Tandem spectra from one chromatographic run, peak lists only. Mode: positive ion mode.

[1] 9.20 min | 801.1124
MZ | Relative intensity
----- | -----
115.112 | 55
116.116 | 22
117.090 | 41
145.117 | 18
173.153 | 100
174.153 | 21
175.131 | 25
224.092 | 16
231.196 | 66
232.195 | 33
233.173 | 22
243.185 | 18
269.718 | 30
270.215 | 22
289.234 | 25
290.239 | 18
298.743 | 27
299.742 | 17
301.217 | 34
329.263 | 17
330.747 | 16
347.277 | 26
371.238 | 16
385.804 | 26
386.297 | 16
415.320 | 16
424.851 | 20
473.868 | 16
485.331 | 18
539.430 | 17
560.415 | 18
640.943 | 20
641.445 | 18
675.417 | 16
797.102 | 22
799.060 | 20

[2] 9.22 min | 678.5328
MZ | Relative intensity
----- | -----
115.079 | 1
115.108 | 4
117.091 | 2
173.151 | 4
231.197 | 2
233.172 | 2
289.237 | 2
337.101 | 3
338.106 | 1
365.131 | 7
366.136 | 5
551.325 | 1
632.450 | 1
666.450 | 2
667.467 | 2
670.009 | 4
670.512 | 2
671.011 | 2
671.505 | 1
674.971 | 6
675.473 | 11
675.973 | 11
676.478 | 6
676.970 | 1
678.524 | 100

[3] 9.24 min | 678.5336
MZ | Relative intensity
----- | -----
115.110 | 3
117.090 | 3
157.121 | 1
173.151 | 7
231.195 | 4
232.198 | 2
233.174 | 2
289.237 | 1
309.206 | 1
337.102 | 2
338.103 | 1
339.221 | 1
365.135 | 3
366.135 | 1
482.369 | 1
655.995 | 1
656.497 | 1
666.962 | 1
667.465 | 1
670.003 | 4
670.512 | 2
671.010 | 1
671.521 | 1
674.975 | 12
675.476 | 18
675.975 | 9
676.473 | 3
676.974 | 2
678.525 | 100

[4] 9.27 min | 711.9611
MZ | Relative intensity
----- | -----
107.962 | 7
108.082 | 8
115.072 | 15
118.091 | 8
173.147 | 16
227.198 | 9
233.168 | 8
272.191 | 8
316.127 | 7
373.216 | 7
387.265 | 8
415.805 | 10
477.888 | 7
564.488 | 10
607.389 | 10
652.451 | 8
656.521 | 9
669.465 | 100
669.544 | 8
669.964 | 95
670.466 | 40
670.975 | 16
671.451 | 8
671.948 | 8
677.447 | 16
678.444 | 11
679.458 | 8
685.455 | 8
686.427 | 11
687.932 | 12
688.934 | 9
707.969 | 8
708.560 | 14
709.524 | 35
710.025 | 26
711.951 | 52

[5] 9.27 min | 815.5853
MZ | Relative intensity
----- | -----
115.111 | 4
173.152 | 7
214.154 | 3
231.198 | 3
429.280 | 3
669.466 | 2
669.963 | 3
811.112 | 3
811.620 | 3
812.092 | 58
812.594 | 100
813.093 | 71
813.595 | 21

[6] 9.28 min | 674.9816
MZ | Relative intensity
----- | -----
115.111 | 13
117.090 | 10
173.152 | 16
174.157 | 3
175.131 | 5
231.197 | 4
347.274 | 4
367.262 | 2
405.327 | 3
445.257 | 2
655.997 | 6
656.485 | 3
666.464 | 6
666.962 | 5
667.471 | 3
667.961 | 2
668.462 | 2
670.015 | 10
670.505 | 5
670.970 | 19
671.475 | 27
671.973 | 8
673.014 | 2
674.975 | 100

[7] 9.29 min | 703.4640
MZ | Relative intensity
----- | -----
117.088 | 5
123.939 | 5
231.047 | 5
231.120 | 5
231.189 | 6
269.727 | 7
299.243 | 6
363.138 | 7
365.136 | 8
561.448 | 5
655.993 | 5
658.471 | 7
668.953 | 5
669.404 | 6
669.465 | 87
669.968 | 100
670.064 | 6
670.470 | 36
670.974 | 10
671.202 | 5
671.471 | 8
673.987 | 5
682.468 | 5
683.346 | 6
683.950 | 8
684.460 | 6
685.942 | 8
699.444 | 16
699.841 | 5
700.454 | 8
700.519 | 16
700.960 | 9
701.016 | 18
701.078 | 5
701.525 | 14
703.458 | 25

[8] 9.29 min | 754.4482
MZ | Relative intensity
----- | -----
117.099 | 4
173.149 | 3
214.087 | 3
525.867 | 3
541.339 | 3
582.413 | 3
610.412 | 3
668.448 | 3
668.897 | 6
668.945 | 3
669.344 | 4
669.464 | 69
669.559 | 6
669.968 | 100
670.465 | 45
670.969 | 27
671.464 | 5
677.456 | 5
677.949 | 5
678.455 | 4
688.485 | 3
688.845 | 3
703.301 | 4
703.612 | 3
705.475 | 3
705.945 | 3
710.951 | 3
711.952 | 8
712.446 | 5
712.964 | 3
715.443 | 3
730.433 | 4
751.010 | 3
752.054 | 4
752.274 | 3
754.446 | 10

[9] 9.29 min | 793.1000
MZ | Relative intensity
----- | -----
97.068 | 10
108.084 | 10
115.108 | 11
173.154 | 51
175.132 | 14
176.799 | 12
203.179 | 11
231.194 | 30
271.188 | 10
295.267 | 10
407.299 | 14
561.912 | 9
639.456 | 11
660.475 | 9
669.464 | 100
669.965 | 93
670.465 | 59
670.976 | 22
671.458 | 11
677.449 | 22
677.491 | 10
678.470 | 11
681.456 | 15
687.932 | 10
711.954 | 18
712.463 | 24
712.962 | 12
719.928 | 9
723.480 | 9
744.980 | 11
771.420 | 11
773.427 | 11
790.421 | 9
790.654 | 9
790.892 | 13
791.398 | 14

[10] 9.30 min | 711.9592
MZ | Relative intensity
----- | -----
178.081 | 4
241.192 | 4
249.061 | 4
253.094 | 4
330.230 | 4
357.785 | 4
359.099 | 4
365.175 | 6
387.232 | 4
435.116 | 4
473.371 | 4
544.355 | 5
575.410 | 4
586.869 | 4
630.912 | 4
652.954 | 5
655.993 | 12
657.543 | 5
669.348 | 4
669.468 | 100
669.968 | 53
670.095 | 4
670.192 | 4
670.471 | 32
670.967 | 10
671.472 | 4
677.457 | 12
685.444 | 4
686.249 | 4
687.429 | 9
687.931 | 8
690.568 | 5
704.108 | 5
709.526 | 12
710.018 | 7
711.953 | 77

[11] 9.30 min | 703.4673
MZ | Relative intensity
----- | -----
125.063 | 4
173.146 | 4
201.014 | 5
202.030 | 4
231.186 | 4
233.169 | 6
263.087 | 4
362.895 | 4
369.867 | 4
456.991 | 5
619.464 | 5
639.310 | 4
657.000 | 4
661.998 | 4
669.462 | 100
669.697 | 6
669.866 | 5
669.970 | 66
670.473 | 32
670.971 | 8
671.485 | 7
674.059 | 5
675.443 | 5
686.942 | 5
688.709 | 5
692.073 | 5
692.497 | 4
699.438 | 6
699.960 | 7
700.442 | 8
700.514 | 13
700.936 | 6
701.024 | 8
701.410 | 5
701.530 | 6
703.463 | 13

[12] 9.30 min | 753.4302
MZ | Relative intensity
----- | -----
200.234 | 2
237.067 | 2
251.051 | 2
313.883 | 2
667.997 | 2
668.341 | 2
669.384 | 2
669.465 | 100
669.969 | 59
670.470 | 33
670.970 | 16
671.486 | 6
672.413 | 2
677.455 | 3
678.966 | 3
692.937 | 2
712.468 | 3
749.425 | 2
750.926 | 5
751.545 | 3
753.424 | 3

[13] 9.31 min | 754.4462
MZ | Relative intensity
----- | -----
131.102 | 2
184.014 | 2
360.238 | 3
397.778 | 3
493.553 | 3
503.376 | 3
587.452 | 3
589.477 | 3
630.498 | 3
657.000 | 3
667.946 | 2
669.205 | 3
669.285 | 2
669.467 | 100
669.581 | 3
669.636 | 3
669.869 | 3
669.968 | 85
670.172 | 2
670.214 | 3
670.379 | 3
670.470 | 59
670.605 | 3
670.972 | 10
671.479 | 6
671.972 | 6
674.978 | 3
677.453 | 4
678.964 | 3
680.485 | 3
681.463 | 3
681.964 | 2
712.446 | 3
751.563 | 6
752.074 | 5
754.441 | 11

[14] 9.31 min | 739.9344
MZ | Relative intensity
----- | -----
99.080 | 5
115.077 | 5
116.079 | 7
143.076 | 6
173.165 | 6
262.201 | 7
264.182 | 6
313.186 | 5
352.349 | 6
360.230 | 5
386.784 | 6
456.978 | 6
574.747 | 6
599.785 | 5
633.812 | 6
662.372 | 5
665.017 | 5
665.502 | 5
669.464 | 100
669.858 | 6
669.968 | 82
670.472 | 46
670.968 | 15
671.470 | 6
677.432 | 6
681.434 | 6
689.477 | 8
716.395 | 5
716.433 | 5
735.556 | 6
737.453 | 5
737.544 | 11
737.963 | 5
738.031 | 6
738.412 | 6
739.924 | 25

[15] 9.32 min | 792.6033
MZ | Relative intensity
----- | -----
117.094 | 10
141.123 | 8
173.151 | 23
175.135 | 9
204.149 | 12
231.191 | 32
232.193 | 15
269.890 | 11
291.218 | 14
348.772 | 10
349.256 | 15
373.239 | 10
409.300 | 8
427.292 | 9
482.349 | 8
547.481 | 8
561.408 | 8
657.988 | 10
666.990 | 11
668.965 | 9
669.467 | 100
669.966 | 58
670.407 | 8
670.466 | 26
670.966 | 14
671.464 | 9
698.463 | 9
706.420 | 13
711.951 | 26
712.458 | 30
712.977 | 15
716.961 | 10
728.429 | 9
748.519 | 10
789.598 | 15
791.061 | 13

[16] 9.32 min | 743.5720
MZ | Relative intensity
----- | -----
113.057 | 9
115.112 | 9
157.121 | 9
199.171 | 9
319.743 | 9
322.718 | 10
429.293 | 9
436.282 | 9
440.803 | 10
576.368 | 9
633.421 | 9
633.917 | 9
664.510 | 25
664.609 | 9
665.006 | 10
666.990 | 26
667.486 | 34
669.465 | 100
669.967 | 95
670.470 | 45
670.964 | 11
671.447 | 9
677.452 | 15
678.457 | 10
704.414 | 10
711.945 | 10
735.049 | 15
735.540 | 10
736.063 | 12
739.929 | 13
740.427 | 11
740.930 | 19
741.025 | 58
741.428 | 16
741.528 | 13
742.018 | 13

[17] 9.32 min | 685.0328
MZ | Relative intensity
----- | -----
115.070 | 3
117.086 | 2
173.156 | 2
195.140 | 2
214.145 | 3
655.997 | 7
656.504 | 6
656.988 | 6
657.506 | 3
658.065 | 2
658.470 | 3
658.974 | 4
659.473 | 3
676.502 | 2
681.003 | 41
681.505 | 100
681.823 | 2
682.006 | 84
682.506 | 34
682.664 | 3
683.005 | 7
683.127 | 3
683.513 | 4

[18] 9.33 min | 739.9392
MZ | Relative intensity
----- | -----
115.072 | 7
117.093 | 7
131.070 | 7
133.118 | 7
157.124 | 28
231.165 | 10
233.184 | 8
279.245 | 8
280.200 | 8
290.730 | 7
305.226 | 7
309.233 | 7
465.348 | 8
563.397 | 8
591.391 | 7
595.173 | 8
624.894 | 7
647.580 | 8
657.489 | 7
664.510 | 8
665.015 | 7
667.036 | 8
669.464 | 100
669.966 | 96
670.244 | 7
670.357 | 7
670.466 | 49
670.971 | 21
671.460 | 12
681.481 | 7
713.014 | 11
735.058 | 12
737.061 | 7
737.428 | 8
737.516 | 13
739.933 | 38

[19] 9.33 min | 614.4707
MZ | Relative intensity
----- | -----
107.968 | 14
115.108 | 11
117.089 | 15
173.152 | 21
214.145 | 10
231.186 | 15
233.171 | 9
235.203 | 9
243.173 | 14
249.215 | 10
269.715 | 11
270.216 | 10
272.200 | 22
291.211 | 14
298.742 | 20
299.239 | 9
308.244 | 13
336.769 | 9
348.278 | 9
356.783 | 11
359.260 | 11
385.804 | 11
386.308 | 11
396.260 | 9
446.313 | 9
446.813 | 10
472.860 | 11
480.879 | 9
509.841 | 9
568.926 | 9
569.425 | 9
611.410 | 12
611.932 | 11
612.434 | 13
612.919 | 16
614.466 | 100

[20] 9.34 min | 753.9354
MZ | Relative intensity
----- | -----
101.093 | 2
173.152 | 4
269.158 | 2
277.934 | 3
347.195 | 2
374.365 | 3
445.327 | 3
478.023 | 3
521.408 | 2
555.084 | 3
641.578 | 2
655.960 | 3
662.550 | 2
664.824 | 3
668.476 | 2
669.464 | 96
669.574 | 2
669.678 | 3
669.967 | 100
670.050 | 4
670.467 | 37
670.881 | 3
670.968 | 19
671.467 | 4
671.976 | 4
675.473 | 3
690.045 | 3
698.037 | 3
704.468 | 3
711.949 | 4
712.459 | 3
732.388 | 3
733.863 | 2
749.511 | 3
749.889 | 2
750.423 | 3

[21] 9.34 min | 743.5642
MZ | Relative intensity
----- | -----
97.095 | 11
102.099 | 13
117.091 | 21
157.121 | 16
200.143 | 11
272.190 | 10
328.801 | 11
373.212 | 16
388.236 | 10
589.484 | 10
625.410 | 10
655.980 | 10
656.505 | 11
659.570 | 10
662.448 | 10
664.516 | 35
666.987 | 36
667.489 | 13
669.464 | 100
669.960 | 69
670.469 | 76
670.650 | 11
678.458 | 21
686.423 | 11
698.933 | 10
704.402 | 10
713.662 | 10
737.066 | 11
738.043 | 20
739.424 | 14
740.431 | 32
740.931 | 37
741.026 | 32
741.430 | 16
741.514 | 30
742.030 | 27

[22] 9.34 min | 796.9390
MZ | Relative intensity
----- | -----
115.111 | 7
117.091 | 13
173.152 | 49
231.194 | 14
233.176 | 16
252.869 | 7
269.720 | 9
270.219 | 8
289.237 | 19
290.225 | 7
291.214 | 9
308.244 | 12
308.754 | 8
327.759 | 17
328.260 | 7
365.790 | 7
366.287 | 15
385.797 | 13
414.820 | 9
423.826 | 10
425.314 | 7
446.305 | 8
501.895 | 7
539.919 | 7
627.989 | 8
659.427 | 8
664.517 | 8
669.462 | 67
669.964 | 100
670.466 | 18
670.964 | 18
711.955 | 8
712.448 | 19
712.951 | 10
793.445 | 12
795.100 | 21

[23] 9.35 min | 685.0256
MZ | Relative intensity
----- | -----
115.109 | 4
117.091 | 4
173.152 | 6
177.140 | 3
214.153 | 3
231.195 | 4
243.169 | 3
269.724 | 4
270.219 | 3
272.194 | 4
356.781 | 3
487.335 | 3
652.507 | 3
655.995 | 5
656.496 | 8
657.003 | 3
658.482 | 5
658.979 | 4
659.466 | 4
679.426 | 3
680.924 | 3
681.001 | 47
681.503 | 92
681.621 | 3
682.008 | 100
682.129 | 4
682.378 | 3
682.508 | 32
683.011 | 7
683.518 | 4
685.017 | 3

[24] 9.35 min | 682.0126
MZ | Relative intensity
----- | -----
115.111 | 4
117.089 | 3
173.152 | 9
231.192 | 2
656.498 | 3
670.008 | 4
670.513 | 4
678.455 | 6
678.523 | 63
678.953 | 4
679.025 | 100
679.449 | 3
679.527 | 48
680.029 | 13
682.004 | 20

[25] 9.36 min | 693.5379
MZ | Relative intensity
----- | -----
115.112 | 11
117.055 | 6
117.090 | 8
159.136 | 6
173.154 | 13
174.155 | 9
233.176 | 5
240.220 | 5
327.755 | 6
415.833 | 5
473.378 | 7
526.842 | 6
648.961 | 6
655.999 | 7
658.480 | 5
658.987 | 7
669.456 | 14
681.448 | 5
685.016 | 6
685.517 | 13
686.070 | 6
690.003 | 9
690.520 | 7
693.528 | 100

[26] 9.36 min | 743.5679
MZ | Relative intensity
----- | -----
99.080 | 12
115.076 | 11
117.093 | 10
154.091 | 11
157.119 | 24
159.141 | 14
215.176 | 11
439.843 | 11
547.323 | 12
643.437 | 11
664.501 | 15
665.015 | 19
666.989 | 22
667.485 | 26
669.466 | 100
669.967 | 62
670.464 | 46
670.967 | 30
671.466 | 14
677.960 | 11
703.494 | 13
714.569 | 12
717.426 | 11
735.036 | 12
737.034 | 10
739.923 | 22
740.427 | 24
740.799 | 10
740.931 | 31
741.021 | 72
741.520 | 24
742.024 | 30

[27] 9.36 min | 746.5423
MZ | Relative intensity
----- | -----
115.110 | 8
157.122 | 16
158.122 | 9
215.156 | 7
235.157 | 7
291.211 | 8
315.169 | 7
320.251 | 8
366.288 | 8
487.328 | 9
505.277 | 7
656.010 | 7
664.504 | 15
665.016 | 12
666.990 | 24
667.487 | 15
667.764 | 7
667.989 | 11
669.464 | 100
669.966 | 69
670.469 | 15
670.967 | 13
734.991 | 7
735.495 | 7
743.556 | 86
744.057 | 68
744.235 | 7
744.299 | 7
744.550 | 23
746.534 | 73

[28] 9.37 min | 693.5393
MZ | Relative intensity
----- | -----
115.110 | 11
117.089 | 5
173.151 | 10
175.131 | 5
231.195 | 4
233.174 | 5
250.204 | 2
290.730 | 2
298.740 | 2
314.196 | 2
349.258 | 2
369.257 | 3
386.293 | 2
427.300 | 2
483.369 | 2
685.015 | 10
685.520 | 8
686.516 | 3
686.550 | 4
687.041 | 2
687.492 | 4
687.994 | 3
689.987 | 2
693.530 | 100

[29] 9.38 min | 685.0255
MZ | Relative intensity
----- | -----
115.111 | 13
117.092 | 10
173.153 | 18
174.153 | 8
214.155 | 6
231.193 | 6
255.155 | 5
269.713 | 5
270.215 | 5
272.197 | 6
289.233 | 5
298.735 | 5
301.220 | 5
323.290 | 5
327.754 | 5
337.090 | 5
363.762 | 5
496.321 | 5
647.990 | 5
655.993 | 13
656.495 | 8
681.005 | 64
681.501 | 100
682.008 | 58
682.505 | 51
682.993 | 8
683.494 | 7
685.018 | 14

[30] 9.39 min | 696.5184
MZ | Relative intensity
----- | -----
115.110 | 11
117.089 | 7
173.152 | 15
174.156 | 3
175.131 | 4
231.194 | 9
233.173 | 4
269.720 | 3
289.234 | 2
298.737 | 3
369.262 | 2
685.016 | 9
685.520 | 7
686.017 | 5
687.503 | 2
687.997 | 2
693.048 | 2
693.532 | 100
694.034 | 96
694.534 | 52
696.511 | 71

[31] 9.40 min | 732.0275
MZ | Relative intensity
----- | -----
115.113 | 11
117.093 | 9
157.122 | 10
173.152 | 34
201.157 | 10
245.173 | 12
248.158 | 9
272.191 | 10
290.737 | 11
291.219 | 10
348.768 | 10
366.323 | 10
370.268 | 10
370.789 | 10
392.939 | 9
463.868 | 10
589.469 | 18
650.792 | 9
666.451 | 9
669.468 | 26
677.413 | 10
698.484 | 15
698.998 | 18
699.500 | 12
722.027 | 12
723.989 | 16
728.542 | 11
728.999 | 10
729.384 | 9
729.540 | 100
730.042 | 66
732.017 | 84

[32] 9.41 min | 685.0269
MZ | Relative intensity
----- | -----
115.111 | 12
117.090 | 10
173.153 | 23
175.132 | 10
214.148 | 5
231.195 | 17
233.174 | 9
234.176 | 5
244.197 | 4
269.720 | 10
270.226 | 4
272.191 | 5
289.236 | 6
291.211 | 6
298.739 | 26
299.248 | 4
327.758 | 11
328.258 | 8
330.236 | 5
330.737 | 5
347.273 | 4
356.777 | 5
366.294 | 4
384.281 | 4
386.298 | 5
414.823 | 4
455.313 | 4
472.861 | 4
612.459 | 5
619.488 | 4
626.975 | 5
681.003 | 8
681.504 | 16
682.006 | 14
682.502 | 10
685.019 | 100

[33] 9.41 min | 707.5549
MZ | Relative intensity
----- | -----
115.110 | 5
117.089 | 14
173.154 | 11
197.112 | 3
231.197 | 4
255.230 | 4
283.260 | 10
291.215 | 3
297.759 | 3
365.136 | 28
366.138 | 4
485.341 | 4
669.472 | 7
669.963 | 9
670.449 | 3
670.996 | 4
671.470 | 3
676.456 | 3
695.983 | 5
699.527 | 4
699.662 | 3
700.125 | 3
703.995 | 9
704.501 | 27
704.642 | 3
705.002 | 18
705.503 | 10
706.008 | 3
707.545 | 100

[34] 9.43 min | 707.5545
MZ | Relative intensity
----- | -----
115.074 | 2
115.109 | 3
117.090 | 5
173.151 | 6
174.160 | 2
231.193 | 3
233.173 | 3
255.229 | 5
283.262 | 6
365.134 | 15
366.142 | 3
418.664 | 2
669.963 | 4
670.470 | 2
685.012 | 2
685.522 | 3
695.475 | 2
699.032 | 3
699.533 | 2
701.746 | 2
703.995 | 16
704.495 | 23
704.620 | 2
704.899 | 2
704.993 | 12
705.501 | 11
705.604 | 3
705.833 | 2
706.004 | 2
707.547 | 100

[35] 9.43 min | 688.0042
MZ | Relative intensity
----- | -----
115.110 | 27
117.090 | 24
157.120 | 6
173.153 | 44
174.156 | 9
175.132 | 7
191.162 | 5
214.154 | 7
231.194 | 39
232.195 | 11
233.172 | 20
243.177 | 7
269.717 | 23
270.221 | 5
272.196 | 16
289.235 | 10
290.244 | 5
298.738 | 22
299.240 | 10
301.215 | 11
309.225 | 5
327.759 | 14
328.258 | 5
328.767 | 6
330.235 | 11
347.277 | 14
356.776 | 12
357.279 | 8
359.256 | 7
385.802 | 9
405.322 | 5
406.323 | 5
685.017 | 100
685.515 | 81
686.022 | 45
687.995 | 25

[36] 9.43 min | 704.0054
MZ | Relative intensity
----- | -----
115.111 | 11
117.089 | 13
173.153 | 21
174.160 | 6
199.090 | 5
233.174 | 9
283.261 | 10
365.136 | 25
366.140 | 6
519.328 | 5
617.410 | 5
639.671 | 5
669.460 | 12
669.966 | 6
695.474 | 8
695.975 | 11
699.023 | 8
699.540 | 9
699.989 | 29
700.497 | 16
700.993 | 10
702.503 | 6
703.995 | 100

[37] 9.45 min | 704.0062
MZ | Relative intensity
----- | -----
115.074 | 4
115.111 | 10
117.090 | 4
173.151 | 14
174.154 | 5
175.130 | 4
227.208 | 3
233.172 | 6
283.262 | 7
289.241 | 3
365.135 | 14
366.136 | 5
669.977 | 3
685.516 | 5
695.477 | 5
696.494 | 3
696.996 | 3
699.025 | 6
699.490 | 5
699.992 | 24
700.490 | 18
700.991 | 9
701.530 | 5
703.997 | 100

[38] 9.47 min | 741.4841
MZ | Relative intensity
----- | -----
118.086 | 8
173.150 | 16
300.103 | 8
313.277 | 8
328.253 | 8
331.130 | 10
429.258 | 10
448.740 | 8
460.802 | 8
535.406 | 8
555.722 | 8
590.481 | 10
600.856 | 8
601.875 | 8
641.966 | 8
680.956 | 8
697.313 | 8
697.990 | 10
698.421 | 8
698.487 | 97
698.986 | 100
699.188 | 8
699.486 | 41
700.488 | 11
705.442 | 9
706.462 | 18
716.451 | 10
717.533 | 8
737.546 | 8
738.036 | 8
738.479 | 8
738.538 | 22
739.045 | 21
739.555 | 12
741.479 | 47

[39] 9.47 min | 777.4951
MZ | Relative intensity
----- | -----
173.153 | 10
231.198 | 5
258.854 | 5
371.225 | 4
405.311 | 5
427.304 | 4
464.904 | 4
489.884 | 4
685.540 | 4
693.528 | 10
694.033 | 8
694.536 | 8
696.010 | 28
696.509 | 41
697.009 | 15
698.485 | 100
698.896 | 5
698.989 | 82
699.223 | 5
699.330 | 4
699.488 | 36
699.989 | 10
700.490 | 7
700.829 | 5
706.989 | 7
740.952 | 4
770.172 | 4
773.067 | 10
773.565 | 9
773.867 | 5
774.603 | 6
775.551 | 9

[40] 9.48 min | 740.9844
MZ | Relative intensity
----- | -----
115.107 | 6
145.121 | 7
148.046 | 6
173.117 | 6
247.044 | 6
255.115 | 6
283.259 | 6
301.104 | 6
335.180 | 7
611.413 | 9
649.483 | 7
660.422 | 7
685.506 | 7
687.503 | 7
692.564 | 6
698.487 | 100
698.895 | 7
698.986 | 94
699.484 | 37
699.987 | 14
700.485 | 13
701.008 | 8
706.962 | 10
707.468 | 12
715.442 | 11
715.482 | 9
715.945 | 10
716.451 | 9
734.994 | 7
737.973 | 7
738.026 | 12
738.140 | 7
738.569 | 9
739.048 | 10
739.323 | 6
740.975 | 89

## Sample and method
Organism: Homo sapiens
Instrument: maXis
Study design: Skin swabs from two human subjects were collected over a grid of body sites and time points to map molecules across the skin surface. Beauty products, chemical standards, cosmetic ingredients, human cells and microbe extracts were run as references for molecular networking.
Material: skin swab
Dataset: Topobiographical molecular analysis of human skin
